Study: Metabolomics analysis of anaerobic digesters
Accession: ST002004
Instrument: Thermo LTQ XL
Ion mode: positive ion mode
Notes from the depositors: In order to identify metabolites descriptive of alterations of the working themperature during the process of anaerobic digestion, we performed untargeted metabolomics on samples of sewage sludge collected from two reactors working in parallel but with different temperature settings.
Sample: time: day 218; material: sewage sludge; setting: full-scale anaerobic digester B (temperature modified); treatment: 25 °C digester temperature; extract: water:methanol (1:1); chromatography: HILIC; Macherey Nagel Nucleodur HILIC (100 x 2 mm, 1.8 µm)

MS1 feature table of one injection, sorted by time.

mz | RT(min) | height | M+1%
150.094 | 17.06 | 9.7e3 | -
199.180 | 17.06 | 8.3e3 | -
268.103 | 17.06 | 7.5e3 | -
112.895 | 17.08 | 2.2e4 | -
325.072 | 17.09 | 1.6e4 | -
153.090 | 17.09 | 1.5e4 | -
65.019 | 17.09 | 1.2e4 | -
168.122 | 17.09 | 8.8e3 | -
503.375 | 17.09 | 8.3e3 | -
118.086 | 17.10 | 2.9e4 | -
163.968 | 17.12 | 2.3e4 | -
251.185 | 17.12 | 8.9e3 | -
165.109 | 17.13 | 2.1e5 | -
104.992 | 17.13 | 1.7e4 | -
143.994 | 17.13 | 8.9e3 | -
77.071 | 17.15 | 2.4e4 | -
172.907 | 17.15 | 1.1e4 | -
223.005 | 17.15 | 1.0e4 | -
568.331 | 17.15 | 1.0e4 | -
208.990 | 17.15 | 9.8e3 | -
200.018 | 17.16 | 2.4e4 | -
98.975 | 17.16 | 1.8e4 | -
79.991 | 17.16 | 1.2e4 | -
317.989 | 17.16 | 1.1e4 | -
524.306 | 17.18 | 1.4e4 | -
277.105 | 17.18 | 1.2e4 | -
242.087 | 17.18 | 1.2e4 | -
547.403 | 17.18 | 8.9e3 | -
109.076 | 17.18 | 8.5e3 | -
158.996 | 17.19 | 2.4e5 | -
74.096 | 17.19 | 1.3e5 | -
256.948 | 17.19 | 9.1e3 | -
200.019 | 17.21 | 1.9e4 | -
194.644 | 17.21 | 8.3e3 | -
185.021 | 17.21 | 8.3e3 | -
124.087 | 17.22 | 7.4e3 | -
172.152 | 17.24 | 9.2e3 | -
287.116 | 17.25 | 7.8e4 | -
59.061 | 17.25 | 2.5e4 | -
256.939 | 17.25 | 1.3e4 | -
164.080 | 17.25 | 1.2e4 | -
356.472 | 17.25 | 9.3e3 | -
104.107 | 17.27 | 1.3e4 | -
164.118 | 17.27 | 1.3e4 | -
81.520 | 17.27 | 1.1e4 | -
199.180 | 17.28 | 9.4e3 | -
81.044 | 17.28 | 8.1e3 | -
114.091 | 17.30 | 1.6e4 | -
158.985 | 17.30 | 1.3e4 | -
455.347 | 17.31 | 1.1e4 | -
572.941 | 17.31 | 8.9e3 | -
98.975 | 17.33 | 2.0e4 | -
286.121 | 17.33 | 1.2e4 | -
199.001 | 17.33 | 7.8e3 | -
167.963 | 17.34 | 1.2e4 | -
150.094 | 17.34 | 1.1e4 | -
286.107 | 17.36 | 1.0e4 | -
138.938 | 17.36 | 1.0e4 | -
59.060 | 17.37 | 3.6e4 | -
166.114 | 17.37 | 1.2e4 | -
83.060 | 17.37 | 1.1e4 | -
480.280 | 17.37 | 8.5e3 | -
256.949 | 17.39 | 1.0e4 | -
240.015 | 17.39 | 8.7e3 | -
464.305 | 17.39 | 8.3e3 | -
59.047 | 17.39 | 7.9e3 | -
171.149 | 17.40 | 5.9e4 | -
104.992 | 17.40 | 1.7e4 | -
307.488 | 17.40 | 8.9e3 | -
204.995 | 17.42 | 2.4e4 | -
185.021 | 17.42 | 8.4e3 | -
65.019 | 17.43 | 1.1e4 | -
302.305 | 17.46 | 8.7e3 | -
547.403 | 17.46 | 8.3e3 | -
165.116 | 17.46 | 7.9e3 | -
358.368 | 17.48 | 9.1e3 | -
164.106 | 17.49 | 5.3e4 | -
325.072 | 17.49 | 1.6e4 | -
158.996 | 17.51 | 1.8e5 | -
273.167 | 17.51 | 7.8e3 | -
277.104 | 17.51 | 7.5e3 | -
287.116 | 17.52 | 7.7e4 | -
158.012 | 17.54 | 1.4e5 | -
435.250 | 17.54 | 2.5e4 | -
611.355 | 17.54 | 2.1e4 | -
104.107 | 17.54 | 1.3e4 | -
114.893 | 17.54 | 1.2e4 | -
262.981 | 17.54 | 1.2e4 | -
306.264 | 17.54 | 1.1e4 | -
411.321 | 17.54 | 8.3e3 | -
158.996 | 17.55 | 3.0e5 | -
274.274 | 17.55 | 1.3e4 | -
107.055 | 17.55 | 8.6e3 | -
98.975 | 17.57 | 2.5e4 | -
256.952 | 17.57 | 1.2e4 | -
199.189 | 17.57 | 9.0e3 | -
268.099 | 17.57 | 8.3e3 | -
479.276 | 17.58 | 3.3e4 | -
166.113 | 17.58 | 1.1e4 | -
124.087 | 17.58 | 8.1e3 | -
255.989 | 17.60 | 2.0e4 | -
59.062 | 17.60 | 2.0e4 | -
117.113 | 17.60 | 1.7e4 | -
204.141 | 17.60 | 1.2e4 | -
305.157 | 17.60 | 9.7e3 | -
242.087 | 17.60 | 9.4e3 | -
223.005 | 17.60 | 9.1e3 | -
474.975 | 17.60 | 7.9e3 | -
131.162 | 17.61 | 1.0e4 | -
207.159 | 17.61 | 9.4e3 | -
164.107 | 17.63 | 5.7e4 | -
200.019 | 17.63 | 2.0e4 | -
155.154 | 17.63 | 1.3e4 | -
167.964 | 17.63 | 1.2e4 | -
81.988 | 17.64 | 4.5e4 | -
288.117 | 17.64 | 1.6e4 | -
158.986 | 17.64 | 1.3e4 | -
159.999 | 17.64 | 1.1e4 | -
168.123 | 17.64 | 9.1e3 | -
365.157 | 17.64 | 8.3e3 | -
464.306 | 17.64 | 7.9e3 | -
326.068 | 17.65 | 1.1e4 | -
77.071 | 17.68 | 2.7e4 | -
307.488 | 17.68 | 9.0e3 | -
164.099 | 17.70 | 1.0e4 | -
298.994 | 17.71 | 1.1e4 | -
261.130 | 17.71 | 9.3e3 | -
146.093 | 17.73 | 1.6e4 | -
164.121 | 17.73 | 1.2e4 | -
197.955 | 17.73 | 9.2e3 | -
551.355 | 17.73 | 9.0e3 | -
165.051 | 17.74 | 8.9e3 | -
104.107 | 17.76 | 1.7e4 | -
80.993 | 17.76 | 1.4e4 | -
321.131 | 17.76 | 8.1e3 | -
164.107 | 17.77 | 5.6e4 | -
200.019 | 17.77 | 2.0e4 | -
414.954 | 17.77 | 1.7e4 | -
191.022 | 17.77 | 9.7e3 | -
117.113 | 17.80 | 1.3e4 | -
306.263 | 17.80 | 1.1e4 | -
104.992 | 17.82 | 1.4e4 | -
164.079 | 17.82 | 1.2e4 | -
146.099 | 17.82 | 8.2e3 | -
165.109 | 17.83 | 1.8e5 | -
158.985 | 17.83 | 1.3e4 | -
164.140 | 17.85 | 1.3e4 | -
124.087 | 17.85 | 9.2e3 | -
178.125 | 17.86 | 2.6e4 | -
267.172 | 17.86 | 9.8e3 | -
358.012 | 17.86 | 8.1e3 | -
77.071 | 17.88 | 2.0e4 | -
288.118 | 17.89 | 1.4e4 | -
153.090 | 17.89 | 1.2e4 | -
164.120 | 17.89 | 1.0e4 | -
104.107 | 17.89 | 9.8e3 | -
65.019 | 17.89 | 8.8e3 | -
199.001 | 17.91 | 1.1e4 | -
146.094 | 17.91 | 1.0e4 | -
164.079 | 17.91 | 9.7e3 | -
98.975 | 17.95 | 1.9e4 | -
207.159 | 17.95 | 7.6e3 | -
480.280 | 17.97 | 1.1e4 | -
164.106 | 17.98 | 3.4e4 | -
204.141 | 17.98 | 1.1e4 | -
262.981 | 18.00 | 7.6e3 | -
112.895 | 18.01 | 2.6e4 | -
77.071 | 18.01 | 1.6e4 | -
256.939 | 18.01 | 1.1e4 | -
164.080 | 18.01 | 8.3e3 | -
164.107 | 18.03 | 5.7e4 | -
139.991 | 18.03 | 1.0e4 | -
165.107 | 18.03 | 1.0e4 | -
109.076 | 18.03 | 9.4e3 | -
406.202 | 18.03 | 8.3e3 | -
358.368 | 18.04 | 1.0e4 | -
64.015 | 18.04 | 7.8e3 | -
146.094 | 18.06 | 1.7e4 | -
286.120 | 18.07 | 1.2e4 | -
165.109 | 18.09 | 1.7e5 | -
267.172 | 18.09 | 9.0e3 | -
104.107 | 18.12 | 1.2e4 | -
202.019 | 18.12 | 8.0e3 | -
166.113 | 18.15 | 2.0e4 | -
165.965 | 18.15 | 1.7e4 | -
118.086 | 18.15 | 1.6e4 | -
330.336 | 18.15 | 1.2e4 | -
287.117 | 18.16 | 7.8e4 | -
200.019 | 18.16 | 1.7e4 | -
256.952 | 18.16 | 1.2e4 | -
164.100 | 18.16 | 9.4e3 | -
326.066 | 18.18 | 1.3e4 | -
237.979 | 18.18 | 1.2e4 | -
219.037 | 18.18 | 1.0e4 | -
123.090 | 18.18 | 8.5e3 | -
415.325 | 18.18 | 7.5e3 | -
81.988 | 18.19 | 3.7e4 | -
164.105 | 18.19 | 3.0e4 | -
274.274 | 18.19 | 1.1e4 | -
165.109 | 18.22 | 1.9e5 | -
